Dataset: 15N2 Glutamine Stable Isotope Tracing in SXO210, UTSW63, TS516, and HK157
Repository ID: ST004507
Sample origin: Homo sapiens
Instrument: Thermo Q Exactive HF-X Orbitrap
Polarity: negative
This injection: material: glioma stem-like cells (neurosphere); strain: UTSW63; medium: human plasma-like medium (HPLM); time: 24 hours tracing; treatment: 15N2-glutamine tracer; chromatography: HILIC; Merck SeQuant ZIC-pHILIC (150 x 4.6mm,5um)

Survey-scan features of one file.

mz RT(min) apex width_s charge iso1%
172.958 11.60 2.4e6 5 - -
165.019 11.60 9.1e5 16 - -
179.014 11.62 9.8e5 12 - -
194.906 11.64 5.7e6 6 - -
141.017 11.64 3.3e6 140 - -
212.021 11.64 1.6e6 14 - -
116.928 11.70 5.0e6 6 - -
194.906 11.72 6.1e6 6 - -
172.958 11.72 2.3e6 11 - -
73.029 11.74 1.6e6 20 - -
195.905 11.74 9.0e5 40 - -
168.989 11.76 3.5e6 11 - -
194.906 11.79 6.7e6 5 - -
141.017 11.79 3.4e6 8 - -
101.061 11.79 2.1e6 20 - -
94.980 11.81 1.6e6 19 - -
165.019 11.81 9.0e5 6 - -
116.928 11.85 7.2e6 16 - -
119.035 11.85 2.6e6 9 - -
212.021 11.91 1.6e6 8 - -
194.906 11.93 8.1e6 9 - -
165.019 11.93 8.6e5 11 - -
168.989 11.99 3.5e6 7 - -
73.029 11.99 1.6e6 8 - -
212.021 11.99 1.5e6 6 - -
194.905 12.03 1.1e7 5 - -
195.905 12.03 1.6e6 14 - -
73.029 12.03 1.6e6 5 - -
117.928 12.05 1.2e6 22 - -
116.928 12.09 1.1e7 12 1 0
119.035 12.09 2.8e6 9 - -
73.029 12.09 1.5e6 8 - -
156.990 12.09 7.5e5 13 - -
136.015 12.09 7.1e5 150 - -
194.906 12.11 1.4e7 8 - -
94.980 12.11 1.7e6 9 1 1
165.019 12.11 7.9e5 8 - -
168.989 12.15 3.5e6 7 - -
117.928 12.16 1.4e6 7 - -
94.980 12.16 1.3e6 5 1 2
272.883 12.22 2.8e6 27 - -
94.980 12.22 1.4e6 9 - -
137.003 12.22 8.1e5 13 - -
192.911 12.22 7.3e5 34 - -
194.906 12.24 1.6e7 5 1 1
195.905 12.24 2.6e6 20 1 8
119.035 12.24 2.4e6 5 - -
134.894 12.24 6.4e5 23 - -
116.928 12.26 1.6e7 14 - -
117.928 12.26 1.7e6 16 1 6
179.014 12.26 1.5e6 42 - -
114.934 12.26 7.0e5 23 - -
212.021 12.30 1.5e6 20 - -
116.928 12.36 1.2e7 18 - -
168.989 12.36 3.5e6 23 - -
179.014 12.42 1.7e6 6 - -
73.029 12.46 1.6e6 26 - -
137.003 12.46 8.8e5 11 - -
119.035 12.53 3.5e6 28 - -
94.980 12.53 1.5e6 23 - -
165.019 12.53 8.6e5 11 - -
87.045 12.53 6.1e5 5 - -
172.958 12.55 2.1e6 16 - -
141.017 12.57 3.4e6 139 - -
212.021 12.57 1.5e6 20 - -
195.905 12.57 1.1e6 27 - -
156.991 12.59 8.0e5 58 - -
168.989 12.61 3.3e6 9 - -
137.003 12.65 9.7e5 12 - -
172.958 12.69 2.2e6 20 - -
212.021 12.75 1.3e6 6 - -
168.989 12.77 3.2e6 5 - -
165.019 12.77 9.6e5 15 - -
191.019 12.79 1.3e6 18 - -
194.906 12.81 6.1e6 7 - -
179.014 12.81 1.8e6 23 - -
320.062 12.83 1.0e6 9 1 12
137.003 12.83 1.0e6 18 - -
302.051 12.83 6.1e5 9 1 11
116.928 12.85 3.5e6 29 - -
191.019 12.87 1.2e6 50 - -
221.024 12.88 1.2e6 83 - -
168.989 12.90 3.7e6 23 - -
101.061 12.94 1.8e6 6 - -
165.019 12.94 9.4e5 16 - -
194.906 13.00 4.2e6 8 - -
137.003 13.06 1.1e6 8 - -
73.029 13.08 1.5e6 9 - -
194.906 13.12 3.8e6 7 - -
73.029 13.18 1.5e6 4 - -
172.958 13.20 2.2e6 19 - -
194.906 13.24 3.7e6 7 - -
137.003 13.26 1.2e6 15 - -
172.958 13.27 2.3e6 9 - -
73.029 13.27 1.5e6 5 - -
168.989 13.29 3.3e6 11 - -
194.906 13.33 3.4e6 14 - -
155.002 13.33 2.4e6 41 - -
119.035 13.35 2.7e6 8 - -
73.029 13.35 1.5e6 7 - -
212.021 13.35 1.3e6 11 - -
101.061 13.39 1.9e6 29 - -
73.029 13.45 1.6e6 13 - -
168.989 13.47 3.3e6 9 - -
137.003 13.47 1.3e6 11 - -
215.033 13.53 6.1e5 118 - -
221.024 13.61 1.4e6 35 - -
194.906 13.63 3.0e6 8 - -
172.958 13.63 2.1e6 8 - -
165.019 13.63 1.0e6 23 - -
73.029 13.72 1.5e6 9 - -
179.014 13.74 2.5e6 60 1 4
191.019 13.74 1.1e6 16 - -
168.989 13.76 3.5e6 9 - -
137.003 13.78 1.4e6 19 - -
212.021 13.78 1.1e6 5 - -
94.980 13.80 1.2e6 9 - -
168.989 13.88 3.1e6 7 - -
194.906 13.92 2.7e6 8 - -
73.029 13.92 1.5e6 15 - -
165.019 13.92 9.7e5 6 - -
137.003 13.94 1.4e6 9 - -
165.019 13.98 9.2e5 7 - -
101.061 14.05 1.9e6 18 - -
137.003 14.05 1.4e6 6 - -
73.029 14.05 1.4e6 5 - -
194.906 14.07 2.7e6 7 - -
172.958 14.07 2.2e6 26 - -
191.019 14.07 1.3e6 16 - -
119.035 14.09 3.3e6 16 - -
73.029 14.09 1.5e6 6 - -
73.029 14.17 1.5e6 8 - -
194.906 14.21 2.5e6 7 - -
212.021 14.21 1.1e6 19 - -
172.958 14.29 2.0e6 11 - -
94.980 14.29 1.3e6 42 - -
194.906 14.31 2.4e6 5 - -
73.029 14.31 1.4e6 5 - -
406.902 14.31 1.3e6 132 - -
155.002 14.33 2.1e6 11 - -
119.035 14.39 3.1e6 9 - -
221.024 14.39 1.6e6 36 - -
179.014 14.40 2.7e6 42 - -
73.029 14.40 1.5e6 12 - -
328.925 14.46 1.2e6 176 - -
194.906 14.48 2.1e6 5 - -
165.019 14.48 9.2e5 18 - -
172.958 14.50 1.8e6 6 - -
137.003 14.50 1.5e6 26 - -
191.020 14.50 1.2e6 6 - -
73.029 14.52 1.5e6 9 - -
168.989 14.67 3.0e7 4 - -
384.971 14.77 2.8e7 15 1 8
239.059 14.77 2.0e6 15 1 6
168.989 14.83 3.1e7 11 1 3
223.028 14.83 2.3e6 15 - -
234.981 14.83 8.4e5 15 - -
163.061 14.83 6.9e5 13 1 5
163.061 15.02 9.6e5 5 - -
169.992 15.04 1.4e6 9 - -
234.981 15.06 1.3e6 9 - -
101.061 15.08 9.3e5 11 - -
239.059 15.10 3.4e6 26 1 6
168.989 15.12 5.0e7 18 1 3
163.061 15.12 1.1e6 13 - -
101.061 15.14 1.1e6 6 - -
101.061 15.27 1.5e6 13 - -
94.980 15.31 2.4e6 7 - -
168.948 15.31 6.1e5 5 - -
163.061 15.41 2.2e6 10 - -
384.971 15.45 7.1e7 31 1 8
223.028 15.45 3.5e6 7 1 5
101.061 15.45 2.8e6 15 - -
169.992 15.45 2.3e6 9 - -
234.981 15.45 2.0e6 17 1 5
76.988 15.45 1.5e6 5 - -
168.947 15.45 1.0e6 6 - -
165.040 15.45 6.3e5 8 - -
169.030 15.46 1.1e6 9 1 3
106.041 15.48 1.6e6 10 - -
87.045 15.48 9.3e5 14 1 4
73.029 15.50 1.1e6 10 - -
109.040 15.50 5.9e5 10 - -
168.989 15.52 7.7e7 16 - -
83.025 15.52 2.0e6 9 - -
87.045 15.52 9.4e5 6 - -
94.993 15.52 8.2e5 9 - -
126.017 15.52 8.0e5 14 - -
94.980 15.54 6.4e6 10 - -
221.024 15.54 1.9e6 10 - -
155.001 15.54 1.4e6 10 - -
